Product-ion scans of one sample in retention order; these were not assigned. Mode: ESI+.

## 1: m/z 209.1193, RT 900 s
mz 179.0849 | intensity 100; mz 194.1075 | intensity 42; mz 169.0988 | intensity 19; mz 180.0943 | intensity 14; mz 181.0988 | intensity 10; mz 165.0642 | intensity 8; mz 195.1140 | intensity 8; mz 167.0860 | intensity 7; mz 193.1025 | intensity 6; mz 166.0794 | intensity 4; mz 170.0996 | intensity 4; mz 168.0897 | intensity 3; mz 107.0925 | intensity 2; mz 155.0820 | intensity 2; mz 120.0921 | intensity 2; mz 105.0680 | intensity 2; mz 93.0746 | intensity 2; mz 196.1220 | intensity 2; mz 179.1968 | intensity 2; mz 193.1577 | intensity 1

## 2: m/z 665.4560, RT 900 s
mz 283.2054 | intensity 100; mz 189.1645 | intensity 61; mz 265.1955 | intensity 42; mz 315.2332 | intensity 40; mz 299.1973 | intensity 30; mz 209.1301 | intensity 28; mz 281.1869 | intensity 28; mz 159.1174 | intensity 28; mz 284.2083 | intensity 20; mz 171.1054 | intensity 15; mz 313.2145 | intensity 15; mz 521.3889 | intensity 14; mz 157.0987 | intensity 12; mz 333.2410 | intensity 12; mz 223.1468 | intensity 11; mz 139.0764 | intensity 11; mz 316.2382 | intensity 9; mz 187.1452 | intensity 9; mz 266.2021 | intensity 9; mz 225.1624 | intensity 9; mz 191.1745 | intensity 8; mz 190.1683 | intensity 8; mz 331.2257 | intensity 8; mz 227.1784 | intensity 7; mz 317.2416 | intensity 7; mz 301.2248 | intensity 7; mz 300.2011 | intensity 6; mz 282.1867 | intensity 6

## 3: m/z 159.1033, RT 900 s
mz 105.0706 | intensity 100; mz 129.0710 | intensity 90; mz 130.0775 | intensity 51; mz 131.0848 | intensity 47; mz 144.0932 | intensity 39; mz 91.0554 | intensity 37; mz 117.0683 | intensity 35; mz 115.0529 | intensity 26; mz 119.0871 | intensity 22; mz 116.0600 | intensity 14; mz 79.0540 | intensity 13; mz 142.0738 | intensity 10; mz 106.0740 | intensity 10; mz 128.0590 | intensity 10; mz 143.0822 | intensity 8; mz 103.0564 | intensity 7; mz 77.0355 | intensity 7; mz 141.0969 | intensity 7; mz 145.0962 | intensity 6; mz 67.0556 | intensity 6; mz 144.1790 | intensity 5; mz 132.0938 | intensity 5; mz 105.1270 | intensity 5; mz 144.0488 | intensity 4; mz 157.1025 | intensity 4; mz 146.0710 | intensity 4

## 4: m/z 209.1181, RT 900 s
mz 179.0854 | intensity 100; mz 194.1098 | intensity 36; mz 180.0918 | intensity 18; mz 169.1019 | intensity 13; mz 193.1038 | intensity 10; mz 181.1008 | intensity 9; mz 195.1171 | intensity 9; mz 166.0737 | intensity 6; mz 165.0694 | intensity 5; mz 178.0816 | intensity 4; mz 167.0827 | intensity 3; mz 154.0718 | intensity 3; mz 81.0678 | intensity 3; mz 196.1194 | intensity 3; mz 121.1059 | intensity 2; mz 156.0901 | intensity 2; mz 93.0760 | intensity 2; mz 105.0627 | intensity 2; mz 183.1141 | intensity 2; mz 95.0874 | intensity 2; mz 69.0805 | intensity 2

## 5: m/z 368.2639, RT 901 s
mz 189.1633 | intensity 100; mz 159.1156 | intensity 62; mz 209.1317 | intensity 43; mz 265.1948 | intensity 41; mz 283.2040 | intensity 40; mz 223.1476 | intensity 30; mz 139.0753 | intensity 28; mz 119.0845 | intensity 17; mz 81.0705 | intensity 17; mz 121.1018 | intensity 15; mz 227.1777 | intensity 14; mz 190.1658 | intensity 14; mz 210.1341 | intensity 13; mz 315.2319 | intensity 12; mz 225.1628 | intensity 11; mz 255.2080 | intensity 10; mz 195.1166 | intensity 10; mz 266.1991 | intensity 9; mz 145.1020 | intensity 9; mz 133.1000 | intensity 8; mz 160.1196 | intensity 8; mz 147.1162 | intensity 7; mz 284.2075 | intensity 7; mz 213.1625 | intensity 7; mz 211.1456 | intensity 7; mz 129.0532 | intensity 7; mz 187.1497 | intensity 6; mz 105.0708 | intensity 6

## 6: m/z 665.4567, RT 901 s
mz 283.2028 | intensity 100; mz 189.1634 | intensity 75; mz 315.2323 | intensity 50; mz 265.1929 | intensity 46; mz 209.1314 | intensity 31; mz 281.1904 | intensity 30; mz 299.1982 | intensity 29; mz 284.2065 | intensity 27; mz 159.1181 | intensity 24; mz 171.1048 | intensity 23; mz 139.0755 | intensity 20; mz 521.3945 | intensity 18; mz 223.1498 | intensity 17; mz 333.2328 | intensity 15; mz 157.1041 | intensity 12; mz 282.1861 | intensity 12; mz 225.1636 | intensity 12; mz 313.2181 | intensity 12; mz 316.2369 | intensity 11; mz 266.1939 | intensity 11; mz 615.4373 | intensity 10; mz 300.2011 | intensity 10; mz 191.1780 | intensity 9; mz 195.1176 | intensity 8; mz 263.1933 | intensity 8; mz 190.1649 | intensity 8; mz 210.1375 | intensity 8; mz 522.4000 | intensity 8

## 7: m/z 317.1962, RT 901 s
mz 159.1163 | intensity 100; mz 121.0998 | intensity 66; mz 209.1299 | intensity 49; mz 223.1438 | intensity 42; mz 227.1782 | intensity 40; mz 119.0861 | intensity 40; mz 109.1003 | intensity 36; mz 225.1625 | intensity 35; mz 107.0843 | intensity 34; mz 173.1340 | intensity 32; mz 157.1012 | intensity 30; mz 81.0706 | intensity 27; mz 160.1217 | intensity 26; mz 147.1165 | intensity 26; mz 133.1015 | intensity 26; mz 213.1625 | intensity 26; mz 171.1165 | intensity 25; mz 105.0694 | intensity 21; mz 211.1485 | intensity 21; mz 224.1490 | intensity 21; mz 189.1642 | intensity 20; mz 228.1802 | intensity 20; mz 185.1323 | intensity 20; mz 199.1483 | intensity 20; mz 145.1035 | intensity 19; mz 195.1132 | intensity 19; mz 169.1013 | intensity 18; mz 255.2071 | intensity 18

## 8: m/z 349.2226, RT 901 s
mz 271.2042 | intensity 100; mz 187.1478 | intensity 85; mz 299.1969 | intensity 77; mz 135.0787 | intensity 62; mz 175.1107 | intensity 58; mz 161.1321 | intensity 56; mz 281.1924 | intensity 51; mz 225.1285 | intensity 50; mz 147.1159 | intensity 45; mz 205.1589 | intensity 42; mz 119.0863 | intensity 42; mz 253.1943 | intensity 41; mz 109.0998 | intensity 41; mz 139.0764 | intensity 39; mz 107.0852 | intensity 36; mz 159.1162 | intensity 36; mz 133.1005 | intensity 35; mz 225.1580 | intensity 35; mz 129.0548 | intensity 33; mz 199.1479 | intensity 32; mz 105.0700 | intensity 28; mz 239.1404 | intensity 27; mz 145.1000 | intensity 27; mz 161.0958 | intensity 27; mz 121.1020 | intensity 26; mz 171.1151 | intensity 26; mz 69.0330 | intensity 25; mz 227.1432 | intensity 25

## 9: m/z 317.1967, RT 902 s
mz 159.1170 | intensity 100; mz 121.1001 | intensity 72; mz 227.1783 | intensity 70; mz 209.1304 | intensity 69; mz 119.0856 | intensity 65; mz 145.1006 | intensity 58; mz 223.1479 | intensity 53; mz 271.2057 | intensity 51; mz 157.0981 | intensity 48; mz 161.1304 | intensity 46; mz 105.0689 | intensity 45; mz 95.0863 | intensity 45; mz 147.1163 | intensity 44; mz 187.1464 | intensity 44; mz 185.1299 | intensity 43; mz 189.1640 | intensity 43; mz 133.1023 | intensity 42; mz 109.1004 | intensity 38; mz 175.1139 | intensity 38; mz 107.0849 | intensity 37; mz 69.0321 | intensity 36; mz 225.1637 | intensity 36; mz 81.0698 | intensity 35; mz 199.1474 | intensity 33; mz 135.0814 | intensity 33; mz 173.1317 | intensity 31; mz 210.1376 | intensity 30; mz 171.1181 | intensity 29

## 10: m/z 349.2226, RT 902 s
mz 187.1473 | intensity 100; mz 271.2045 | intensity 98; mz 299.2001 | intensity 81; mz 175.1104 | intensity 80; mz 161.1315 | intensity 71; mz 135.0805 | intensity 58; mz 253.1937 | intensity 53; mz 205.1570 | intensity 49; mz 159.1158 | intensity 48; mz 147.1170 | intensity 47; mz 281.1888 | intensity 46; mz 225.1256 | intensity 45; mz 107.0851 | intensity 44; mz 109.1007 | intensity 43; mz 129.0550 | intensity 43; mz 139.0760 | intensity 42; mz 119.0845 | intensity 40; mz 225.1611 | intensity 37; mz 105.0709 | intensity 34; mz 239.1436 | intensity 32; mz 227.1416 | intensity 32; mz 133.0999 | intensity 31; mz 215.1427 | intensity 31; mz 95.0841 | intensity 30; mz 69.0337 | intensity 30; mz 199.1456 | intensity 29; mz 145.1021 | intensity 29; mz 157.1005 | intensity 28

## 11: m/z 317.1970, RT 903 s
mz 119.0857 | intensity 100; mz 159.1159 | intensity 98; mz 105.0694 | intensity 94; mz 107.0847 | intensity 91; mz 109.1014 | intensity 75; mz 271.2026 | intensity 74; mz 95.0851 | intensity 74; mz 147.1161 | intensity 73; mz 175.1108 | intensity 72; mz 161.1306 | intensity 72; mz 135.0807 | intensity 71; mz 227.1776 | intensity 71; mz 121.0998 | intensity 67; mz 157.0983 | intensity 65; mz 69.0336 | intensity 57; mz 139.0752 | intensity 56; mz 173.1312 | intensity 53; mz 225.1666 | intensity 53; mz 133.1008 | intensity 52; mz 223.1465 | intensity 52; mz 171.1189 | intensity 49; mz 209.1311 | intensity 46; mz 161.0990 | intensity 45; mz 253.1950 | intensity 45; mz 145.1013 | intensity 45; mz 163.1104 | intensity 43; mz 189.1658 | intensity 42; mz 281.1878 | intensity 40

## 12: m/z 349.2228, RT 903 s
mz 271.2040 | intensity 100; mz 299.1982 | intensity 81; mz 187.1481 | intensity 75; mz 175.1113 | intensity 66; mz 161.1315 | intensity 61; mz 281.1878 | intensity 49; mz 135.0800 | intensity 47; mz 139.0750 | intensity 45; mz 119.0857 | intensity 45; mz 225.1268 | intensity 44; mz 147.1170 | intensity 43; mz 253.1941 | intensity 43; mz 205.1568 | intensity 39; mz 107.0848 | intensity 36; mz 225.1608 | intensity 34; mz 159.1170 | intensity 34; mz 109.1013 | intensity 33; mz 121.1000 | intensity 32; mz 105.0696 | intensity 31; mz 95.0848 | intensity 30; mz 215.1431 | intensity 30; mz 129.0546 | intensity 29; mz 199.1479 | intensity 29; mz 239.1404 | intensity 29; mz 69.0332 | intensity 28; mz 157.1010 | intensity 26; mz 145.1000 | intensity 26; mz 227.1442 | intensity 25

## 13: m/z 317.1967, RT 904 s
mz 175.1099 | intensity 100; mz 119.0852 | intensity 99; mz 271.2020 | intensity 85; mz 107.0862 | intensity 82; mz 159.1156 | intensity 80; mz 105.0697 | intensity 74; mz 161.1311 | intensity 73; mz 135.0810 | intensity 62; mz 109.1013 | intensity 60; mz 121.1004 | intensity 59; mz 147.1154 | intensity 56; mz 145.1001 | intensity 54; mz 225.1598 | intensity 48; mz 69.0332 | intensity 45; mz 135.1155 | intensity 44; mz 299.1981 | intensity 42; mz 187.1482 | intensity 42; mz 95.0859 | intensity 40; mz 133.1028 | intensity 39; mz 173.1325 | intensity 37; mz 161.0945 | intensity 33; mz 253.1931 | intensity 33; mz 227.1729 | intensity 32; mz 139.0768 | intensity 32; mz 281.1877 | intensity 30; mz 215.1441 | intensity 30; mz 189.1636 | intensity 30; mz 157.1009 | intensity 29

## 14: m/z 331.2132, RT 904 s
mz 189.1629 | intensity 100; mz 159.1179 | intensity 89; mz 209.1319 | intensity 85; mz 223.1487 | intensity 77; mz 265.1949 | intensity 45; mz 81.0687 | intensity 32; mz 139.0759 | intensity 31; mz 145.1015 | intensity 29; mz 283.2057 | intensity 28; mz 119.0866 | intensity 27; mz 227.1781 | intensity 22; mz 187.1475 | intensity 22; mz 121.1011 | intensity 22; mz 225.1639 | intensity 22; mz 133.1022 | intensity 20; mz 105.0697 | intensity 20; mz 95.0851 | intensity 19; mz 195.1149 | intensity 19; mz 211.1488 | intensity 16; mz 210.1409 | intensity 13; mz 213.1642 | intensity 13; mz 107.0851 | intensity 12; mz 93.0686 | intensity 11; mz 109.0985 | intensity 11; mz 147.1181 | intensity 10; mz 201.1618 | intensity 10; mz 129.0543 | intensity 10; mz 135.0821 | intensity 10

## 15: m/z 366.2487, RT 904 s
mz 299.1995 | intensity 100; mz 271.2040 | intensity 55; mz 187.1483 | intensity 31; mz 281.1884 | intensity 31; mz 161.1320 | intensity 26; mz 159.1188 | intensity 24; mz 139.0775 | intensity 23; mz 129.0547 | intensity 21; mz 317.2071 | intensity 21; mz 175.1124 | intensity 21; mz 225.1290 | intensity 21; mz 300.2021 | intensity 20; mz 289.2146 | intensity 20; mz 215.1412 | intensity 20; mz 205.1603 | intensity 20; mz 147.1170 | intensity 20; mz 253.1932 | intensity 19; mz 223.1465 | intensity 18; mz 189.1621 | intensity 17; mz 239.1427 | intensity 16; mz 119.0844 | intensity 16; mz 227.1420 | intensity 15; mz 135.0808 | intensity 13; mz 209.1304 | intensity 13; mz 203.1400 | intensity 12; mz 109.0992 | intensity 12; mz 229.1574 | intensity 11; mz 121.0984 | intensity 11

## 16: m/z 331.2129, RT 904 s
mz 189.1636 | intensity 100; mz 159.1169 | intensity 94; mz 209.1320 | intensity 83; mz 223.1482 | intensity 70; mz 265.1918 | intensity 47; mz 283.2049 | intensity 44; mz 187.1453 | intensity 41; mz 81.0695 | intensity 40; mz 139.0753 | intensity 39; mz 121.1003 | intensity 38; mz 119.0853 | intensity 31; mz 227.1771 | intensity 27; mz 145.1017 | intensity 27; mz 225.1626 | intensity 23; mz 195.1185 | intensity 23; mz 175.1144 | intensity 22; mz 95.0858 | intensity 20; mz 105.0696 | intensity 20; mz 213.1627 | intensity 19; mz 107.0858 | intensity 18; mz 210.1391 | intensity 17; mz 147.1186 | intensity 16; mz 255.2122 | intensity 16; mz 93.0699 | intensity 15; mz 173.1311 | intensity 14; mz 133.1025 | intensity 14; mz 131.0844 | intensity 12; mz 271.2038 | intensity 12

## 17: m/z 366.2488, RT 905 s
mz 299.1980 | intensity 100; mz 271.2048 | intensity 56; mz 281.1891 | intensity 43; mz 187.1472 | intensity 35; mz 205.1587 | intensity 29; mz 161.1315 | intensity 27; mz 175.1115 | intensity 25; mz 129.0557 | intensity 24; mz 289.2159 | intensity 22; mz 147.1171 | intensity 21; mz 225.1279 | intensity 21; mz 227.1432 | intensity 20; mz 253.1948 | intensity 19; mz 139.0740 | intensity 19; mz 300.2060 | intensity 17; mz 159.1172 | intensity 17; mz 317.2098 | intensity 16; mz 223.1500 | intensity 15; mz 215.1423 | intensity 14; mz 203.1438 | intensity 13; mz 272.2062 | intensity 13; mz 189.1632 | intensity 13; mz 119.0844 | intensity 12; mz 135.0798 | intensity 12; mz 225.1552 | intensity 12; mz 145.1003 | intensity 11; mz 121.1025 | intensity 11; mz 282.1924 | intensity 11

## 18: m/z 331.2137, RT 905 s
mz 189.1632 | intensity 100; mz 159.1162 | intensity 97; mz 209.1317 | intensity 77; mz 223.1482 | intensity 72; mz 265.1949 | intensity 45; mz 187.1480 | intensity 42; mz 81.0694 | intensity 34; mz 139.0745 | intensity 34; mz 133.1009 | intensity 32; mz 145.1022 | intensity 31; mz 119.0844 | intensity 29; mz 121.1013 | intensity 27; mz 283.2037 | intensity 25; mz 173.1319 | intensity 22; mz 109.1005 | intensity 21; mz 175.1122 | intensity 21; mz 227.1799 | intensity 20; mz 95.0853 | intensity 20; mz 213.1653 | intensity 19; mz 225.1645 | intensity 18; mz 195.1136 | intensity 18; mz 271.2056 | intensity 18; mz 107.0823 | intensity 17; mz 171.1140 | intensity 15; mz 105.0695 | intensity 15; mz 129.0537 | intensity 14; mz 299.2036 | intensity 14; mz 199.1441 | intensity 13

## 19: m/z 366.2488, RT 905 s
mz 299.1986 | intensity 100; mz 271.2054 | intensity 61; mz 187.1474 | intensity 34; mz 161.1309 | intensity 34; mz 139.0755 | intensity 33; mz 281.1885 | intensity 30; mz 205.1590 | intensity 30; mz 253.1931 | intensity 29; mz 129.0531 | intensity 26; mz 175.1106 | intensity 25; mz 225.1262 | intensity 23; mz 289.2154 | intensity 23; mz 147.1169 | intensity 23; mz 317.2110 | intensity 20; mz 159.1159 | intensity 18; mz 225.1591 | intensity 18; mz 203.1446 | intensity 16; mz 223.1438 | intensity 16; mz 215.1419 | intensity 15; mz 135.0795 | intensity 15; mz 300.2038 | intensity 15; mz 243.1720 | intensity 14; mz 189.1637 | intensity 14; mz 239.1414 | intensity 14; mz 109.1013 | intensity 14; mz 241.1574 | intensity 14; mz 201.1607 | intensity 13; mz 121.1010 | intensity 13

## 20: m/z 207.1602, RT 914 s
mz 123.0799 | intensity 100; mz 95.0844 | intensity 55; mz 81.0698 | intensity 40; mz 109.1010 | intensity 37; mz 133.1001 | intensity 37; mz 107.0872 | intensity 32; mz 69.0696 | intensity 30; mz 123.1123 | intensity 29; mz 119.0859 | intensity 27; mz 124.0826 | intensity 23; mz 105.0690 | intensity 21; mz 93.0696 | intensity 21; mz 137.0958 | intensity 20; mz 91.0518 | intensity 18; mz 121.1067 | intensity 17; mz 151.1105 | intensity 17; mz 109.0652 | intensity 17; mz 189.1568 | intensity 16; mz 83.0483 | intensity 15; mz 79.0533 | intensity 14; mz 147.1172 | intensity 12; mz 149.1311 | intensity 11; mz 97.0655 | intensity 11; mz 69.0323 | intensity 9; mz 96.0967 | intensity 9; mz 83.0892 | intensity 9; mz 159.1130 | intensity 8; mz 67.0548 | intensity 8

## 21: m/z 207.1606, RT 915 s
mz 123.0798 | intensity 100; mz 109.1011 | intensity 55; mz 95.0862 | intensity 37; mz 119.0866 | intensity 35; mz 107.0839 | intensity 30; mz 105.0712 | intensity 29; mz 133.1018 | intensity 29; mz 123.1138 | intensity 29; mz 69.0705 | intensity 29; mz 81.0703 | intensity 25; mz 121.0993 | intensity 25; mz 147.1192 | intensity 23; mz 109.0632 | intensity 22; mz 135.1137 | intensity 21; mz 67.0549 | intensity 21; mz 111.0826 | intensity 19; mz 93.0739 | intensity 18; mz 83.0476 | intensity 18; mz 124.0849 | intensity 14; mz 91.0538 | intensity 12; mz 97.1031 | intensity 11; mz 85.0639 | intensity 10; mz 83.0873 | intensity 9; mz 69.0334 | intensity 9; mz 95.0499 | intensity 9; mz 149.1400 | intensity 9; mz 151.1093 | intensity 9; mz 79.0552 | intensity 8

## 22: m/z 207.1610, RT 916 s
mz 123.0799 | intensity 100; mz 109.1008 | intensity 48; mz 107.0853 | intensity 46; mz 69.0695 | intensity 40; mz 119.0864 | intensity 39; mz 93.0693 | intensity 33; mz 81.0693 | intensity 31; mz 109.0650 | intensity 30; mz 95.0864 | intensity 28; mz 67.0535 | intensity 23; mz 121.1027 | intensity 22; mz 123.1139 | intensity 21; mz 135.1158 | intensity 21; mz 133.1004 | intensity 20; mz 124.0829 | intensity 15; mz 105.0713 | intensity 15; mz 91.0534 | intensity 13; mz 189.1638 | intensity 13; mz 147.1156 | intensity 13; mz 111.0804 | intensity 12; mz 137.0997 | intensity 10; mz 97.0986 | intensity 10; mz 79.0543 | intensity 10; mz 83.0522 | intensity 9; mz 69.0352 | intensity 8; mz 122.0717 | intensity 7; mz 83.0868 | intensity 7; mz 125.0977 | intensity 7

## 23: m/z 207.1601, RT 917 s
mz 123.0795 | intensity 100; mz 95.0843 | intensity 35; mz 109.1015 | intensity 29; mz 119.0850 | intensity 27; mz 93.0695 | intensity 27; mz 81.0706 | intensity 26; mz 105.0688 | intensity 24; mz 69.0688 | intensity 21; mz 109.0646 | intensity 17; mz 107.0859 | intensity 16; mz 135.1153 | intensity 15; mz 133.1023 | intensity 14; mz 83.0861 | intensity 14; mz 67.0540 | intensity 13; mz 121.1030 | intensity 12; mz 189.1612 | intensity 10; mz 91.0530 | intensity 10; mz 83.0499 | intensity 9; mz 147.1137 | intensity 9; mz 85.0634 | intensity 9; mz 137.0979 | intensity 8; mz 149.1353 | intensity 8; mz 111.0793 | intensity 6; mz 125.0921 | intensity 6; mz 79.0529 | intensity 6; mz 124.0840 | intensity 6; mz 96.0916 | intensity 5; mz 161.1311 | intensity 5

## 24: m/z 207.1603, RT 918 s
mz 123.0800 | intensity 100; mz 109.1000 | intensity 58; mz 95.0854 | intensity 40; mz 119.0831 | intensity 38; mz 81.0700 | intensity 27; mz 69.0705 | intensity 26; mz 105.0699 | intensity 24; mz 123.1168 | intensity 24; mz 133.1005 | intensity 22; mz 109.0649 | intensity 21; mz 91.0520 | intensity 20; mz 147.1170 | intensity 20; mz 107.0855 | intensity 19; mz 93.0710 | intensity 17; mz 111.0804 | intensity 17; mz 121.1042 | intensity 15; mz 83.0490 | intensity 14; mz 124.0826 | intensity 13; mz 125.0929 | intensity 12; mz 137.0936 | intensity 11; mz 83.0856 | intensity 10; mz 110.0712 | intensity 10; mz 135.1172 | intensity 10; mz 189.1621 | intensity 8; mz 67.0542 | intensity 8; mz 79.0550 | intensity 8; mz 149.1320 | intensity 8; mz 68.0585 | intensity 7

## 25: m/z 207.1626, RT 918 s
mz 123.0814 | intensity 100; mz 109.1007 | intensity 47; mz 95.0874 | intensity 40; mz 123.1135 | intensity 32; mz 133.1006 | intensity 31; mz 93.0716 | intensity 29; mz 109.0650 | intensity 29; mz 119.0863 | intensity 27; mz 107.0857 | intensity 26; mz 121.1001 | intensity 24; mz 69.0688 | intensity 24; mz 105.0720 | intensity 21; mz 135.1156 | intensity 20; mz 81.0708 | intensity 18; mz 147.1182 | intensity 16; mz 83.0518 | intensity 16; mz 79.0536 | intensity 15; mz 137.0948 | intensity 13; mz 189.1624 | intensity 12; mz 67.0565 | intensity 10; mz 124.0860 | intensity 10; mz 111.0790 | intensity 10; mz 91.0535 | intensity 9; mz 83.0857 | intensity 9; mz 77.0371 | intensity 8; mz 85.0659 | intensity 8; mz 151.1150 | intensity 7; mz 95.0486 | intensity 7

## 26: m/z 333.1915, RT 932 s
mz 173.0965 | intensity 100; mz 139.0753 | intensity 85; mz 273.1845 | intensity 74; mz 121.1017 | intensity 70; mz 93.0693 | intensity 66; mz 269.1916 | intensity 53; mz 239.1378 | intensity 50; mz 287.1960 | intensity 48; mz 107.0865 | intensity 45; mz 109.1004 | intensity 45; mz 255.1769 | intensity 42; mz 199.1494 | intensity 41; mz 135.0812 | intensity 34; mz 149.0948 | intensity 32; mz 185.0953 | intensity 30; mz 241.1575 | intensity 29; mz 167.1033 | intensity 29; mz 227.1711 | intensity 27; mz 159.1157 | intensity 25; mz 297.1901 | intensity 25; mz 203.1468 | intensity 24; mz 69.0348 | intensity 24; mz 123.1145 | intensity 23; mz 161.0938 | intensity 23; mz 119.0858 | intensity 23; mz 147.1163 | intensity 23; mz 145.1026 | intensity 22; mz 274.1877 | intensity 22

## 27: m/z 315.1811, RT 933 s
mz 239.1442 | intensity 100; mz 227.1426 | intensity 50; mz 241.1605 | intensity 41; mz 173.0932 | intensity 39; mz 269.1853 | intensity 25; mz 240.1441 | intensity 22; mz 213.1280 | intensity 21; mz 185.0948 | intensity 20; mz 297.1836 | intensity 13; mz 199.1136 | intensity 13; mz 279.1744 | intensity 12; mz 228.1453 | intensity 12; mz 121.0657 | intensity 9; mz 161.0947 | intensity 9; mz 214.1284 | intensity 8; mz 229.1473 | intensity 8; mz 225.1310 | intensity 8; mz 211.1508 | intensity 8; mz 145.1012 | intensity 7; mz 157.0987 | intensity 7; mz 139.0751 | intensity 7; mz 201.1265 | intensity 6; mz 242.1516 | intensity 6; mz 255.1698 | intensity 6; mz 212.1507 | intensity 6; mz 175.1081 | intensity 6; mz 224.1156 | intensity 6; mz 183.1137 | intensity 6

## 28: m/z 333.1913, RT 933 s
mz 173.0956 | intensity 100; mz 273.1852 | intensity 84; mz 93.0698 | intensity 64; mz 239.1423 | intensity 59; mz 121.1006 | intensity 59; mz 107.0860 | intensity 54; mz 139.0753 | intensity 51; mz 241.1587 | intensity 48; mz 269.1904 | intensity 48; mz 287.1981 | intensity 47; mz 255.1716 | intensity 46; mz 227.1774 | intensity 39; mz 199.1477 | intensity 38; mz 121.0647 | intensity 37; mz 135.0795 | intensity 37; mz 95.0851 | intensity 34; mz 149.0961 | intensity 33; mz 81.0694 | intensity 32; mz 119.0844 | intensity 31; mz 227.1414 | intensity 31; mz 213.1275 | intensity 31; mz 257.1547 | intensity 31; mz 185.0979 | intensity 29; mz 175.1090 | intensity 28; mz 157.1031 | intensity 24; mz 315.1959 | intensity 23; mz 133.1026 | intensity 22; mz 297.1791 | intensity 22

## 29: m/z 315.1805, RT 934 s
mz 239.1420 | intensity 100; mz 227.1414 | intensity 59; mz 173.0961 | intensity 48; mz 241.1611 | intensity 34; mz 269.1917 | intensity 33; mz 213.1250 | intensity 28; mz 185.0972 | intensity 24; mz 297.1920 | intensity 17; mz 240.1453 | intensity 17; mz 279.1744 | intensity 16; mz 157.0978 | intensity 13; mz 225.1258 | intensity 13; mz 211.1489 | intensity 12; mz 199.1443 | intensity 12; mz 199.1096 | intensity 12; mz 228.1486 | intensity 12; mz 133.0989 | intensity 9; mz 251.1768 | intensity 9; mz 242.1578 | intensity 9; mz 147.1175 | intensity 9; mz 209.1339 | intensity 9; mz 270.1897 | intensity 9; mz 135.0786 | intensity 8; mz 174.0986 | intensity 8; mz 123.1187 | intensity 7; mz 161.0910 | intensity 7; mz 201.1291 | intensity 7; mz 121.0971 | intensity 7

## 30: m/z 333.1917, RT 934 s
mz 173.0953 | intensity 100; mz 93.0702 | intensity 77; mz 121.1009 | intensity 66; mz 273.1829 | intensity 62; mz 139.0740 | intensity 60; mz 107.0853 | intensity 55; mz 239.1441 | intensity 49; mz 241.1588 | intensity 45; mz 199.1472 | intensity 44; mz 287.1989 | intensity 44; mz 269.1906 | intensity 42; mz 135.0807 | intensity 35; mz 119.0858 | intensity 33; mz 121.0648 | intensity 32; mz 149.0961 | intensity 32; mz 255.1746 | intensity 31; mz 185.0949 | intensity 29; mz 227.1577 | intensity 26; mz 145.1013 | intensity 26; mz 297.1871 | intensity 24; mz 271.1684 | intensity 24; mz 257.1511 | intensity 23; mz 159.1178 | intensity 23; mz 147.1163 | intensity 23; mz 95.0848 | intensity 21; mz 203.1391 | intensity 21; mz 167.1080 | intensity 20; mz 213.1256 | intensity 20

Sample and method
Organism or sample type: Eremophila spectabilis
MS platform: micrOTOF-Q II
Phylogenetic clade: h12
Material: leaf extract
Setting: eremean
Title: Plant tribe Myoporeae: 291 species and subspecies
MassIVE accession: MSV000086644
